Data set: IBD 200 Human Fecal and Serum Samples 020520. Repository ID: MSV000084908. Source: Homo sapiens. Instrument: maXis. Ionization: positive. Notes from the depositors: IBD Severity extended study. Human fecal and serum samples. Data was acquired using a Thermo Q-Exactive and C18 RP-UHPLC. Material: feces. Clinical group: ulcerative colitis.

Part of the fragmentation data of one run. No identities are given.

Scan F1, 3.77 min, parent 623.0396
623.0322 (I=10000)
540.0062 (I=8184)
477.9890 (I=2770)
558.0188 (I=2567)
475.9938 (I=1484)
393.9712 (I=1468)
455.9881 (I=1276)
415.9743 (I=1227)
413.9746 (I=1083)
541.0078 (I=1002)

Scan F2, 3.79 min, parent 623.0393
540.0053 (I=10000)
623.0314 (I=8012)
477.9894 (I=3301)
558.0172 (I=2826)
475.9937 (I=1891)
455.9842 (I=1875)
393.9704 (I=1737)
415.9702 (I=1236)
413.9774 (I=1062)
331.9539 (I=985)

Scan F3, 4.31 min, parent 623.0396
623.0318 (I=10000)
540.0071 (I=8558)
477.9881 (I=3139)
558.0165 (I=2674)
475.9950 (I=1463)
455.9864 (I=1373)
393.9704 (I=1108)
413.9780 (I=1108)
541.0096 (I=955)
415.9744 (I=764)

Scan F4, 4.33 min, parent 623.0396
623.0310 (I=10000)
540.0057 (I=9064)
477.9890 (I=3316)
558.0166 (I=2839)
475.9925 (I=1745)
393.9725 (I=1273)
541.0064 (I=1251)
455.9883 (I=1244)
415.9744 (I=1019)
331.9531 (I=908)

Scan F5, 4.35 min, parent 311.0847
156.0764 (I=10000)
108.0441 (I=8882)
92.0492 (I=6289)
156.0105 (I=2281)
154.0606 (I=1925)
173.0574 (I=1553)
141.0526 (I=980)
125.0578 (I=919)
127.0491 (I=771)
157.0794 (I=692)

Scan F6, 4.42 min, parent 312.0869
156.0767 (I=10000)
156.0108 (I=3677)
108.0450 (I=2473)
157.0789 (I=1721)
218.0220 (I=1467)
92.0520 (I=1287)
245.1018 (I=1277)
312.0851 (I=1060)
154.0614 (I=996)
173.0601 (I=861)

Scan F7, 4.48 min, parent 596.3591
470.2644 (I=10000)
345.1795 (I=5918)
471.2662 (I=2800)
344.1730 (I=1641)
343.1636 (I=956)
472.2726 (I=877)
346.1808 (I=740)
166.0863 (I=441)
126.0938 (I=405)

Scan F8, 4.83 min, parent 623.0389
623.0327 (I=10000)
540.0053 (I=8154)
477.9883 (I=2989)
558.0184 (I=2482)
393.9696 (I=1890)
455.9891 (I=1581)
475.9914 (I=1480)
415.9729 (I=1214)
331.9530 (I=1019)
541.0090 (I=891)

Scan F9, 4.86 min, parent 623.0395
623.0322 (I=10000)
540.0065 (I=9240)
477.9907 (I=3455)
558.0168 (I=2688)
393.9712 (I=1637)
475.9931 (I=1405)
455.9857 (I=1242)
541.0094 (I=1073)
415.9707 (I=1048)
413.9759 (I=962)

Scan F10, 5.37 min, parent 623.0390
623.0333 (I=10000)
540.0062 (I=8246)
477.9891 (I=3355)
558.0169 (I=2360)
475.9954 (I=1771)
455.9865 (I=1457)
393.9664 (I=1376)
541.0062 (I=1132)
413.9772 (I=924)
415.9759 (I=762)

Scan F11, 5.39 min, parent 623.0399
623.0322 (I=10000)
540.0054 (I=9501)
477.9903 (I=3838)
558.0165 (I=2641)
475.9927 (I=1702)
455.9858 (I=1663)
393.9687 (I=1626)
541.0063 (I=1395)
415.9734 (I=1339)
413.9767 (I=958)

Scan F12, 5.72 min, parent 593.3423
180.1015 (I=10000)
303.1686 (I=3535)
124.0743 (I=1268)
304.1703 (I=1003)
181.1060 (I=456)
344.1696 (I=444)
468.2476 (I=425)
305.1855 (I=403)

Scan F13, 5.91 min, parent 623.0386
623.0311 (I=10000)
540.0059 (I=8991)
558.0184 (I=3377)
477.9884 (I=2879)
393.9710 (I=1817)
455.9862 (I=1574)
475.9962 (I=1312)
413.9789 (I=1150)
415.9739 (I=1107)
541.0091 (I=914)

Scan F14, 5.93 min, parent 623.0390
623.0336 (I=10000)
540.0054 (I=8306)
477.9893 (I=2756)
558.0180 (I=2692)
393.9698 (I=1745)
455.9877 (I=1363)
415.9716 (I=1206)
475.9936 (I=1204)
413.9747 (I=889)
541.0095 (I=833)

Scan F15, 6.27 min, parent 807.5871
415.2806 (I=10000)
416.2884 (I=2225)
433.2902 (I=1377)
417.2928 (I=627)
197.0775 (I=587)

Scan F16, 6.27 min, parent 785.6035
357.2774 (I=10000)
358.2825 (I=1471)
339.2682 (I=1085)
359.2870 (I=665)

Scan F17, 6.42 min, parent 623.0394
623.0323 (I=10000)
540.0060 (I=8919)
477.9888 (I=3684)
558.0169 (I=3292)
475.9975 (I=1853)
455.9871 (I=1635)
393.9732 (I=1430)
541.0046 (I=1382)
415.9724 (I=1015)
331.9546 (I=990)

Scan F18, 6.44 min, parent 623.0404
623.0320 (I=10000)
540.0046 (I=8470)
477.9898 (I=3549)
558.0139 (I=2793)
393.9700 (I=1921)
455.9871 (I=1866)
475.9930 (I=1499)
541.0080 (I=1177)
413.9781 (I=1009)
331.9536 (I=860)

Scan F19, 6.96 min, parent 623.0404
623.0322 (I=10000)
540.0063 (I=9535)
477.9889 (I=3760)
558.0153 (I=2751)
475.9930 (I=2161)
455.9877 (I=1725)
393.9673 (I=1578)
541.0063 (I=1438)
415.9738 (I=969)
331.9584 (I=923)

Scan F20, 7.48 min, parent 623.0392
623.0317 (I=10000)
540.0057 (I=8303)
477.9896 (I=2627)
558.0145 (I=2027)
475.9937 (I=1560)
393.9699 (I=1319)
455.9880 (I=1166)
415.9710 (I=1155)
331.9488 (I=800)
541.0102 (I=723)

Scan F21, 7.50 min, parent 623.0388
540.0053 (I=10000)
623.0310 (I=8252)
477.9890 (I=3604)
558.0173 (I=2700)
393.9707 (I=1588)
413.9733 (I=1460)
475.9987 (I=1304)
541.0115 (I=1088)
415.9685 (I=1050)
455.9872 (I=968)

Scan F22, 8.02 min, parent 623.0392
540.0065 (I=10000)
623.0323 (I=9212)
558.0153 (I=3612)
477.9897 (I=3095)
393.9686 (I=2277)
541.0061 (I=1173)
475.9960 (I=1170)
413.9755 (I=1038)
455.9835 (I=971)
415.9728 (I=756)

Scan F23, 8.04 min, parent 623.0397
540.0071 (I=10000)
623.0316 (I=9913)
477.9892 (I=3924)
558.0168 (I=2598)
393.9691 (I=2114)
475.9934 (I=1874)
541.0082 (I=1584)
413.9783 (I=1493)
415.9735 (I=1338)
455.9909 (I=1215)

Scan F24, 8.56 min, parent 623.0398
540.0069 (I=10000)
623.0319 (I=9954)
558.0171 (I=4481)
477.9918 (I=3332)
393.9727 (I=2023)
455.9886 (I=1798)
475.9935 (I=1772)
413.9800 (I=1246)
541.0079 (I=932)
415.9692 (I=744)

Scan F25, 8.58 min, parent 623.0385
623.0317 (I=10000)
540.0050 (I=8868)
477.9900 (I=3372)
558.0162 (I=2477)
475.9946 (I=2318)
455.9863 (I=1612)
393.9672 (I=1539)
541.0067 (I=979)
413.9845 (I=786)
395.9640 (I=720)

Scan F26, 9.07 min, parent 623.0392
540.0032 (I=10000)
558.0165 (I=3094)
477.9933 (I=2945)
475.9955 (I=1869)
415.9714 (I=1719)
541.0129 (I=1497)
455.9896 (I=1378)
393.9693 (I=1243)
413.9727 (I=901)
351.9594 (I=880)

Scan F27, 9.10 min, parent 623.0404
623.0327 (I=10000)
540.0079 (I=8980)
477.9867 (I=3245)
558.0185 (I=3201)
455.9875 (I=1487)
475.9875 (I=1399)
413.9744 (I=1376)
541.0056 (I=1167)
393.9690 (I=1105)
331.9515 (I=749)

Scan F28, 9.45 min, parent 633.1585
633.1534 (I=10000)
123.0416 (I=1041)
90.9763 (I=977)
147.0006 (I=663)
497.2576 (I=663)
325.1544 (I=645)
253.1043 (I=636)
226.9534 (I=617)
132.9852 (I=608)
209.0833 (I=599)

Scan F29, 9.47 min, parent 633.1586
123.0402 (I=10000)
242.8494 (I=6534)
237.1069 (I=5753)
295.1637 (I=4291)
90.9784 (I=4244)
221.1137 (I=3998)
311.1479 (I=3998)
193.0871 (I=3705)
140.0636 (I=3658)
158.9633 (I=3658)

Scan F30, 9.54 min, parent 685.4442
685.4363 (I=10000)
123.0434 (I=1119)
253.1046 (I=982)
121.0615 (I=974)
181.0865 (I=871)
235.0920 (I=794)
209.0771 (I=777)
193.0809 (I=743)
295.1523 (I=692)
543.2695 (I=640)

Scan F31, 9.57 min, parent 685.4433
685.4360 (I=10000)
226.9517 (I=919)
216.9216 (I=901)
683.3666 (I=751)
237.1124 (I=682)
309.1706 (I=659)
123.0401 (I=572)
181.0840 (I=543)
267.1194 (I=538)
90.9764 (I=532)

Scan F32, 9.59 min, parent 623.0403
623.0314 (I=10000)
540.0056 (I=8856)
477.9880 (I=3042)
475.9930 (I=2098)
558.0189 (I=1999)
393.9695 (I=1316)
413.9803 (I=1281)
541.0066 (I=1063)
455.9889 (I=1015)
415.9718 (I=868)

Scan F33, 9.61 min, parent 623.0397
623.0344 (I=10000)
540.0059 (I=9058)
558.0165 (I=2702)
477.9931 (I=2400)
455.9873 (I=1517)
475.9905 (I=1176)
393.9663 (I=1140)
413.9787 (I=979)
331.9525 (I=840)
351.9569 (I=761)

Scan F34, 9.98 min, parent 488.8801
216.9248 (I=10000)
226.9493 (I=5533)
158.9621 (I=5427)
487.3367 (I=5027)
123.0408 (I=4037)
486.3996 (I=3798)
90.9756 (I=3422)
218.9183 (I=3368)
209.0758 (I=3289)
211.0954 (I=2862)

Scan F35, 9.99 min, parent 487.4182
158.9640 (I=10000)
80.9482 (I=7891)
123.0402 (I=7536)
216.9207 (I=6059)
203.0188 (I=5916)
137.0573 (I=5638)
90.9756 (I=5422)
485.3937 (I=5283)
217.0451 (I=5144)
83.0599 (I=4720)

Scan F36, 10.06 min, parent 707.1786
707.1694 (I=10000)
123.0409 (I=1215)
200.9546 (I=861)
237.1098 (I=766)
221.1140 (I=696)
311.1478 (I=532)
97.1036 (I=525)
195.0979 (I=487)
339.1569 (I=449)
223.0902 (I=418)

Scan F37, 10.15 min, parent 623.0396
540.0068 (I=10000)
558.0179 (I=4504)
477.9909 (I=2768)
393.9705 (I=2279)
413.9792 (I=1741)
475.9958 (I=1735)
455.9857 (I=1657)
226.9520 (I=1409)
331.9562 (I=1396)
200.9521 (I=1221)

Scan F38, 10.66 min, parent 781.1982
781.1874 (I=10000)
226.9521 (I=1985)
218.9192 (I=907)
251.1317 (I=778)
216.9229 (I=713)
209.0781 (I=689)
211.0904 (I=683)
237.1098 (I=595)
352.9012 (I=554)
179.0689 (I=483)

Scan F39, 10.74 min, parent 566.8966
226.9519 (I=10000)
123.0418 (I=2273)
565.2965 (I=1890)
237.1111 (I=1855)
362.9275 (I=1567)
179.0662 (I=1306)
279.1195 (I=1071)
90.9761 (I=1063)
239.1228 (I=828)
295.1451 (I=801)

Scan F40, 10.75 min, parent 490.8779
226.9509 (I=10000)
216.9216 (I=6646)
90.9775 (I=2952)
158.9648 (I=2585)
218.9164 (I=1936)
489.3533 (I=1664)
489.2375 (I=1654)
489.3225 (I=1241)
197.0766 (I=1071)
207.0985 (I=1062)

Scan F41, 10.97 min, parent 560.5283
560.5208 (I=10000)
123.0426 (I=3279)
226.9513 (I=2946)
90.9763 (I=2912)
251.1246 (I=2896)
557.4847 (I=2795)
158.9643 (I=2563)
195.0980 (I=2546)
218.9180 (I=2447)
295.1520 (I=1964)

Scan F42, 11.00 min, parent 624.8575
622.0277 (I=10000)
623.0320 (I=1820)
540.0073 (I=1049)
226.9504 (I=1002)
216.9222 (I=681)

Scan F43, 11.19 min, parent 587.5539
587.5487 (I=10000)
216.9239 (I=2976)
123.0414 (I=1609)
132.9880 (I=1234)
197.0748 (I=1234)
200.9518 (I=974)
226.9483 (I=920)
209.0745 (I=867)
193.0846 (I=831)
585.4814 (I=778)

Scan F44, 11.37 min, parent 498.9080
226.9519 (I=10000)
158.9635 (I=6606)
497.2365 (I=2292)
90.9779 (I=2078)
123.0397 (I=1555)
181.0848 (I=1549)
197.0762 (I=1340)
195.0970 (I=1334)
137.0552 (I=1143)
237.1062 (I=959)

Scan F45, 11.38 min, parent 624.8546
622.0294 (I=10000)
623.0285 (I=1440)
540.0022 (I=1141)
226.9505 (I=958)
216.9225 (I=536)
158.9630 (I=477)

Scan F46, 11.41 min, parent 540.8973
200.9523 (I=10000)
539.2834 (I=3518)
336.9240 (I=2834)
226.9548 (I=1831)
123.0418 (I=1536)
209.0762 (I=1215)
267.1271 (I=1131)
179.0669 (I=979)
309.1720 (I=970)
193.0836 (I=953)

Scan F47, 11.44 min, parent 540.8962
200.9520 (I=10000)
539.2786 (I=3669)
336.9255 (I=2817)
123.0426 (I=1956)
181.0844 (I=1765)
218.9178 (I=1516)
223.0930 (I=1516)
237.1047 (I=1327)
226.9492 (I=1215)
179.0650 (I=1085)

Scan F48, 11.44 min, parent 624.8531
622.0302 (I=10000)
623.0353 (I=1622)
540.0071 (I=1427)
226.9525 (I=1146)
216.9212 (I=1008)
158.9638 (I=626)
123.0413 (I=544)
477.9882 (I=434)

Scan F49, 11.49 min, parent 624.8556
622.0293 (I=10000)
623.0310 (I=1548)
540.0041 (I=1216)
226.9507 (I=1122)
216.9217 (I=577)
218.9189 (I=493)

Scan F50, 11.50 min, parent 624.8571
622.0283 (I=10000)
623.0320 (I=1674)
226.9497 (I=1436)
540.0045 (I=944)
216.9212 (I=555)
477.9832 (I=505)
158.9630 (I=501)

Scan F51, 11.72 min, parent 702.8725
226.9515 (I=10000)
430.9123 (I=1449)
90.9769 (I=1320)
362.9278 (I=1238)
216.9235 (I=1140)
191.0273 (I=1075)
123.0403 (I=1058)
237.1090 (I=936)
294.9402 (I=920)
227.9518 (I=765)

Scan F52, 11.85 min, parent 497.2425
158.9633 (I=10000)
90.9769 (I=9595)
226.9512 (I=4199)
123.0403 (I=1686)
137.0552 (I=1500)
209.0752 (I=1484)
193.0843 (I=1130)
237.1088 (I=1012)
251.1244 (I=986)
181.0835 (I=886)

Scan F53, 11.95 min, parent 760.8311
226.9506 (I=10000)
216.9222 (I=5142)
352.8994 (I=3350)
420.8835 (I=2184)
90.9761 (I=1757)
362.9272 (I=1592)
354.8996 (I=1565)
181.0835 (I=1510)
218.9214 (I=1392)
294.9354 (I=1328)

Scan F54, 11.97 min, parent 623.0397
623.0340 (I=10000)
540.0036 (I=6232)
226.9496 (I=5996)
158.9642 (I=3727)
216.9232 (I=3434)
477.9884 (I=2991)
558.0150 (I=2672)
90.9757 (I=2655)
475.9906 (I=1926)
123.0397 (I=1700)

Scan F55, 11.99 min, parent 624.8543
622.0291 (I=10000)
623.0308 (I=1451)
226.9498 (I=1259)
158.9639 (I=1066)
540.0024 (I=940)
216.9230 (I=724)
558.0164 (I=415)

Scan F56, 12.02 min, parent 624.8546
622.0286 (I=10000)
623.0300 (I=1957)
540.0081 (I=1212)
226.9511 (I=1152)
477.9899 (I=679)
158.9638 (I=544)
216.9228 (I=544)

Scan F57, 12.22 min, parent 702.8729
226.9511 (I=10000)
216.9216 (I=1599)
158.9614 (I=1085)
699.6108 (I=1048)
197.0768 (I=923)
123.0401 (I=887)
90.9766 (I=775)
227.9556 (I=688)
362.9263 (I=608)
430.9170 (I=570)

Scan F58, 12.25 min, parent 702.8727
226.9521 (I=10000)
137.0556 (I=1404)
362.9246 (I=1320)
216.9238 (I=1223)
158.9639 (I=1126)
294.9413 (I=1060)
200.9511 (I=1005)
90.9762 (I=872)
701.3665 (I=811)
699.6168 (I=678)

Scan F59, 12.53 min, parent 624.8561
622.0292 (I=10000)
623.0314 (I=1974)
216.9210 (I=1339)
226.9509 (I=1166)
540.0064 (I=1009)
158.9632 (I=540)
90.9761 (I=529)
558.0216 (I=496)
123.0421 (I=439)

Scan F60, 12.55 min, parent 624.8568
622.0312 (I=10000)
540.0034 (I=1504)
623.0337 (I=1455)
226.9508 (I=1449)
216.9233 (I=967)
477.9965 (I=471)
158.9629 (I=464)
